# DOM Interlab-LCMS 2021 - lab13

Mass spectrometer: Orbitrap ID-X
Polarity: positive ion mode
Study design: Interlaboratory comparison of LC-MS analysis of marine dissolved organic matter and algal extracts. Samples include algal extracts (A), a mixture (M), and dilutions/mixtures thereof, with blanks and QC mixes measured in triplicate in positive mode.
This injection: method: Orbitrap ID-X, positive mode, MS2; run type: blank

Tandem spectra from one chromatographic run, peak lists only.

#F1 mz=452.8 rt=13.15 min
mzs = { 239.4, 89.1, 133.2, 253.4, 453.0, 240.4, 435.8, 177.3, 195.3, 151.2, 155.2, 87.1, 207.3, 163.3, 317.5, 103.1, 71.2, 145.3, 85.2, 452.8, 146.8 };
intensities = { 1000, 568, 433, 105, 98, 96, 91, 82, 59, 57, 52, 51, 51, 48, 48, 45, 42, 36, 29, 22, 20 };

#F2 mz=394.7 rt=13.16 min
mzs = { 195.3, 89.1, 196.3, 378.7, 133.2, 173.5, 90.2, 134.2, 71.2, 85.2, 177.3, 239.4, 379.7, 379.7, 101.2, 151.2, 197.3, 130.2, 173.5, 104.9, 261.7, 74.9, 126.9 };
intensities = { 1000, 807, 522, 480, 468, 202, 176, 150, 126, 107, 89, 79, 77, 58, 53, 51, 47, 46, 41, 26, 25, 25, 24 };

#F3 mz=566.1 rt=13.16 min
mzs = { 310.6, 282.6, 566.1, 281.6, 309.6, 299.6, 327.7, 311.6, 283.6, 173.5, 300.6, 328.7, 173.5, 505.6, 348.2, 300.6, 92.5, 121.6, 181.0, 101.5 };
intensities = { 1000, 987, 778, 353, 328, 322, 307, 257, 239, 92, 67, 57, 27, 25, 24, 24, 23, 22, 21, 20 };

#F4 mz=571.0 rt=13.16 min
mzs = { 371.6, 89.1, 133.2, 177.3, 571.0, 372.6, 130.2, 134.2, 283.5, 327.5, 221.4, 87.1, 90.2, 173.5, 554.0, 178.3, 239.4, 131.2 };
intensities = { 1000, 947, 870, 269, 257, 234, 87, 65, 61, 44, 42, 40, 38, 36, 31, 27, 24, 20 };

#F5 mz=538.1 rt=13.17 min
mzs = { 282.6, 538.1, 299.6, 281.6, 283.6, 300.6, 173.5 };
intensities = { 1000, 365, 356, 348, 205, 84, 23 };

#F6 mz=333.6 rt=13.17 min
mzs = { 89.1, 151.2, 71.2, 85.2, 133.2, 107.2, 130.2, 293.3, 72.2, 165.2, 333.6, 269.1, 99.2, 173.5, 333.6, 251.3, 90.2, 333.5, 69.1, 146.8 };
intensities = { 1000, 645, 553, 360, 220, 57, 56, 40, 34, 33, 33, 32, 27, 26, 25, 25, 25, 24, 24, 20 };

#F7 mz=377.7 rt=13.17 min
mzs = { 89.1, 195.3, 133.2, 71.2, 377.7, 173.5, 85.2, 151.2, 130.2, 177.3, 173.5, 107.2, 196.3, 87.1, 333.6, 63.4, 337.4, 117.2, 257.0 };
intensities = { 1000, 956, 647, 362, 199, 175, 170, 149, 125, 104, 94, 85, 57, 43, 34, 33, 33, 32, 26 };

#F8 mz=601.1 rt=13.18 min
mzs = { 89.1, 415.7, 133.2, 601.1, 177.3, 416.7, 173.5, 371.6, 584.0, 134.2, 221.4, 309.6, 327.5, 87.1, 90.2, 101.2, 131.2, 585.0, 117.2, 175.3, 560.1, 146.9, 374.4, 173.5, 146.8, 204.2, 116.9 };
intensities = { 1000, 975, 836, 444, 304, 239, 94, 94, 88, 68, 68, 61, 57, 54, 44, 44, 40, 37, 35, 34, 31, 28, 25, 24, 24, 23, 23 };

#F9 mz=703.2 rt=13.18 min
mzs = { 89.1, 133.2, 503.8, 703.2, 177.3, 504.8, 87.1, 173.5, 130.2, 221.4, 134.2, 131.2, 459.7, 90.2, 283.5, 175.3, 686.2, 178.3, 309.5, 687.2, 415.7, 327.5, 173.5 };
intensities = { 1000, 933, 692, 506, 298, 192, 90, 90, 84, 58, 54, 49, 43, 43, 40, 32, 31, 29, 27, 26, 25, 25, 21 };

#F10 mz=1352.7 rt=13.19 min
mzs = { 173.5, 299.4, 355.4, 173.5, 225.3, 429.5, 239.3, 221.3, 359.4, 356.4, 430.5, 281.3, 285.3, 167.2, 149.2, 295.4, 503.6, 357.4, 300.4, 431.5, 415.4, 472.6, 527.4, 566.9, 222.3, 313.9, 247.3, 178.7, 343.0, 596.1, 283.5, 327.4, 227.2, 258.7, 223.8, 182.9 };
intensities = { 1000, 543, 414, 387, 334, 317, 300, 286, 250, 213, 159, 132, 125, 113, 110, 110, 107, 103, 94, 88, 77, 75, 71, 70, 70, 68, 67, 62, 62, 62, 61, 61, 61, 60, 55, 54 };

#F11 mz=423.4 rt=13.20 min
mzs = { 423.4, 423.6, 408.4, 247.4, 250.4, 89.1, 173.5, 173.5, 274.3, 69.1, 381.3, 127.2, 239.4, 326.4, 195.3, 133.2, 301.3, 329.4, 149.2, 315.4, 275.2, 311.4, 140.0, 268.9, 126.1, 190.9, 284.0, 95.1 };
intensities = { 1000, 166, 31, 28, 26, 24, 23, 21, 20, 20, 19, 18, 17, 17, 14, 13, 13, 13, 12, 11, 9, 7, 7, 7, 6, 6, 6, 5 };

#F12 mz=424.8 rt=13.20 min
mzs = { 239.4, 89.1, 133.2, 407.7, 240.4, 177.3, 424.4, 195.3, 247.4, 151.2, 250.4, 410.4, 71.2, 408.7, 134.2, 130.2, 85.2, 69.1, 276.3, 274.3 };
intensities = { 1000, 658, 488, 177, 88, 76, 72, 67, 51, 46, 43, 35, 34, 29, 27, 26, 24, 21, 21, 20 };

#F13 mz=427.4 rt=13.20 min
mzs = { 427.4, 427.7, 173.5, 247.4, 250.4, 173.5, 276.3, 427.7, 328.4, 69.1, 317.4, 167.3, 101.2, 223.3, 315.4, 412.4, 427.4, 331.4, 141.2, 266.4, 303.3 };
intensities = { 1000, 219, 43, 34, 32, 26, 24, 19, 18, 18, 18, 17, 15, 14, 14, 13, 12, 11, 11, 10, 10 };

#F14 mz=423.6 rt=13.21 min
mzs = { 423.4, 423.6, 239.4, 89.1, 133.2, 173.5, 407.7, 195.3, 250.4, 423.4, 274.3, 127.2, 247.4, 71.2, 151.2, 177.3, 146.8, 109.2, 85.2, 311.4, 301.3, 173.6, 423.8, 264.9, 326.4, 114.2, 326.3, 94.0, 86.1, 98.9, 244.2 };
intensities = { 1000, 344, 231, 161, 142, 47, 45, 39, 34, 30, 30, 26, 24, 23, 23, 22, 18, 18, 18, 18, 18, 17, 17, 17, 17, 16, 15, 14, 13, 13, 13 };

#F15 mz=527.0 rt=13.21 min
mzs = { 327.5, 133.2, 89.1, 328.5, 177.3, 527.0, 283.5, 130.2, 134.2, 239.4, 509.9, 221.4, 90.2, 173.5 };
intensities = { 1000, 656, 583, 199, 187, 174, 56, 54, 42, 39, 38, 34, 32, 27 };

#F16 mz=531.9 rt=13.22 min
mzs = { 531.9, 532.0, 173.5, 173.5, 331.5, 123.0, 199.2, 151.2 };
intensities = { 1000, 222, 63, 43, 13, 12, 12, 12 };

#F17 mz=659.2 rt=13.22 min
mzs = { 89.1, 133.2, 459.7, 659.2, 177.3, 460.7, 130.2, 87.1, 221.4, 134.2, 415.7, 283.5, 131.2, 642.1, 90.2, 371.6, 327.5, 239.4, 175.3, 173.5, 178.3 };
intensities = { 1000, 980, 862, 576, 317, 199, 92, 85, 64, 54, 48, 47, 38, 37, 34, 28, 27, 24, 24, 21, 20 };

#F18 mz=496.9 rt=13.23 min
mzs = { 283.5, 89.1, 133.2, 284.5, 173.5, 177.3, 327.5, 134.2, 239.4, 481.8, 87.1, 90.2, 178.3, 285.5, 240.4, 491.5, 80.6, 195.3, 413.3, 315.3, 127.9, 199.8, 446.8, 157.2, 113.1 };
intensities = { 1000, 882, 666, 437, 367, 324, 180, 156, 133, 116, 96, 87, 79, 68, 68, 59, 58, 55, 48, 48, 47, 47, 46, 45, 42 };

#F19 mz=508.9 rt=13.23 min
mzs = { 282.6, 254.5, 271.5, 299.6, 281.6, 253.5, 89.1, 133.2, 173.3, 327.5, 305.5, 177.3, 509.1, 71.2, 173.5 };
intensities = { 1000, 961, 424, 396, 353, 348, 93, 62, 57, 51, 37, 26, 25, 23, 22 };

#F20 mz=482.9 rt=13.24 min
mzs = { 283.5, 89.1, 133.2, 177.3, 284.5, 130.2, 482.9, 195.3, 239.4, 465.8, 134.2, 90.2 };
intensities = { 1000, 609, 492, 167, 129, 60, 58, 50, 43, 40, 26, 22 };

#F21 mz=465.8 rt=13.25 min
mzs = { 89.1, 239.4, 133.2, 283.5, 177.3, 425.4, 87.1, 173.5, 421.8, 211.4, 71.2, 195.3, 146.8, 173.3, 146.9, 262.4, 91.9, 151.6, 114.9, 79.7, 311.9, 68.2, 98.9 };
intensities = { 1000, 621, 615, 472, 176, 110, 105, 82, 81, 78, 75, 72, 72, 70, 58, 57, 55, 54, 52, 50, 49, 48, 47 };

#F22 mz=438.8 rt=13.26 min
mzs = { 239.4, 89.1, 133.2, 240.4, 177.3, 130.2, 195.3, 151.2, 421.8 };
intensities = { 1000, 444, 390, 77, 70, 47, 40, 38, 29 };

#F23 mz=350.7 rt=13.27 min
mzs = { 151.2, 89.1, 133.2, 73.1, 71.2, 85.2, 152.3, 107.2, 130.2 };
intensities = { 1000, 630, 132, 89, 78, 58, 54, 38, 35 };

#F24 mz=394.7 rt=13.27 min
mzs = { 195.3, 89.1, 133.2, 196.3, 177.3, 151.2, 130.2, 107.2, 377.7 };
intensities = { 1000, 452, 292, 65, 56, 53, 46, 35, 20 };

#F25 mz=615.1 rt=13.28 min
mzs = { 89.1, 415.7, 133.2, 615.1, 177.3, 416.7, 87.1, 221.4, 134.2, 371.6, 173.5, 598.0, 90.2, 327.5, 283.5, 178.3, 599.1, 131.2, 239.4, 130.2 };
intensities = { 1000, 969, 871, 462, 263, 196, 67, 66, 61, 47, 46, 44, 41, 41, 29, 26, 25, 22, 21, 20 };

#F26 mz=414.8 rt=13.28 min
mzs = { 308.6, 309.6, 414.8, 150.3, 374.7 };
intensities = { 1000, 175, 113, 81, 25 };

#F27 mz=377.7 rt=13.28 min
mzs = { 195.3, 89.1, 133.2, 151.2, 130.2, 177.3, 196.3, 107.2, 173.5, 71.2, 87.1, 336.5, 134.2, 85.2 };
intensities = { 1000, 840, 484, 127, 87, 83, 72, 71, 35, 26, 22, 22, 21, 20 };

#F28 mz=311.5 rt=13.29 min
mzs = { 311.5, 161.3, 135.2, 177.2, 270.5, 203.3, 162.3, 255.4 };
intensities = { 1000, 965, 575, 122, 52, 43, 42, 38 };

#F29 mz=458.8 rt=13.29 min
mzs = { 308.6, 309.6, 458.8, 194.3 };
intensities = { 1000, 162, 124, 51 };

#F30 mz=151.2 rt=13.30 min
mzs = { 89.1, 151.3, 114.1, 151.3, 98.6, 151.2, 87.1, 89.6, 130.2, 110.1, 133.2, 78.1, 76.2, 99.2 };
intensities = { 1000, 336, 127, 124, 124, 110, 99, 89, 67, 53, 51, 47, 41, 36 };

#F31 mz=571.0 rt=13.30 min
mzs = { 371.6, 133.2, 89.1, 571.0, 177.3, 372.6, 130.2, 283.5, 327.5, 134.2, 554.0, 221.4, 87.1, 555.0, 90.2, 178.3, 173.5 };
intensities = { 1000, 828, 823, 303, 241, 219, 82, 68, 52, 51, 47, 46, 39, 37, 35, 30, 21 };

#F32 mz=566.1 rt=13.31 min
mzs = { 282.6, 310.6, 566.1, 309.6, 299.6, 281.6, 327.7, 311.6, 283.6, 173.5, 300.6, 173.5, 328.7, 566.2, 349.5, 548.1 };
intensities = { 1000, 956, 623, 376, 332, 324, 320, 233, 205, 90, 88, 86, 79, 27, 25, 21 };

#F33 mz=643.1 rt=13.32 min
mzs = { 255.5, 256.5, 173.5, 643.1, 133.2, 626.1, 89.1, 643.2, 146.9, 568.4, 627.1, 382.7, 146.8, 394.4, 210.5, 171.4, 255.1, 234.9, 118.5, 91.0, 244.3, 151.7 };
intensities = { 1000, 161, 147, 100, 95, 81, 63, 38, 38, 37, 31, 30, 30, 28, 28, 28, 27, 27, 26, 25, 25, 24 };

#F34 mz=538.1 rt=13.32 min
mzs = { 282.6, 281.6, 299.6, 538.1, 283.6, 300.6, 173.5 };
intensities = { 1000, 351, 347, 304, 199, 83, 31 };

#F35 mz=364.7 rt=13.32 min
mzs = { 151.2, 89.1, 173.5, 71.2, 73.1, 133.2, 85.2, 152.3, 347.7, 323.6, 197.8, 255.7, 196.3, 175.1, 210.4, 179.3, 109.3, 88.9, 364.7, 160.4, 182.5, 130.2, 224.1 };
intensities = { 1000, 605, 202, 141, 109, 95, 80, 65, 64, 47, 35, 33, 32, 32, 32, 31, 30, 30, 28, 28, 28, 28, 26 };

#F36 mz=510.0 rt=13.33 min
mzs = { 283.6, 255.5, 254.5, 282.6, 283.5, 300.6, 254.5, 282.6, 272.5, 299.6, 89.1, 271.5, 253.5, 133.2, 281.6, 256.5, 495.4, 146.9, 183.1, 146.8, 146.9, 140.0, 144.0 };
intensities = { 1000, 904, 885, 742, 431, 416, 354, 336, 324, 319, 302, 285, 281, 242, 216, 96, 56, 53, 52, 51, 48, 48, 48 };

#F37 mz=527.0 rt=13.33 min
mzs = { 327.5, 133.2, 89.1, 177.3, 328.5, 527.0, 130.2, 509.9, 283.5, 173.5, 134.2, 239.4, 221.4, 90.2, 510.9, 87.1 };
intensities = { 1000, 864, 838, 208, 192, 184, 82, 63, 55, 55, 54, 51, 44, 36, 28, 20 };

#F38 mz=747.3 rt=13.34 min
mzs = { 89.1, 173.5, 133.2, 173.5, 747.3, 547.9, 177.3, 548.9, 87.1, 563.7, 402.7, 89.9, 84.0, 459.7, 221.4, 453.6, 147.2, 457.3, 631.2, 219.2, 207.3, 322.0, 731.3, 128.8, 357.3, 290.7, 95.9, 178.2, 673.4, 134.4, 99.1 };
intensities = { 1000, 920, 805, 603, 596, 477, 239, 163, 113, 74, 73, 68, 66, 65, 65, 64, 62, 62, 62, 61, 58, 57, 57, 56, 55, 55, 54, 54, 52, 52, 52 };

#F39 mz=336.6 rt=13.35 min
mzs = { 321.6, 69.1, 97.2, 83.2, 173.5, 71.2, 81.2, 95.2, 121.2, 109.2, 111.2, 107.2, 101.2, 135.3, 303.6, 89.1, 292.1 };
intensities = { 1000, 959, 830, 809, 669, 571, 495, 471, 463, 460, 449, 369, 345, 328, 319, 310, 180 };

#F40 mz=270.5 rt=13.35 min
mzs = { 270.5, 158.3, 230.5, 270.6, 57.1, 173.5, 146.8, 146.9, 172.4, 118.4, 145.2, 225.3, 73.5, 59.9, 61.3 };
intensities = { 1000, 385, 164, 131, 119, 85, 75, 64, 58, 52, 51, 48, 48, 46, 45 };
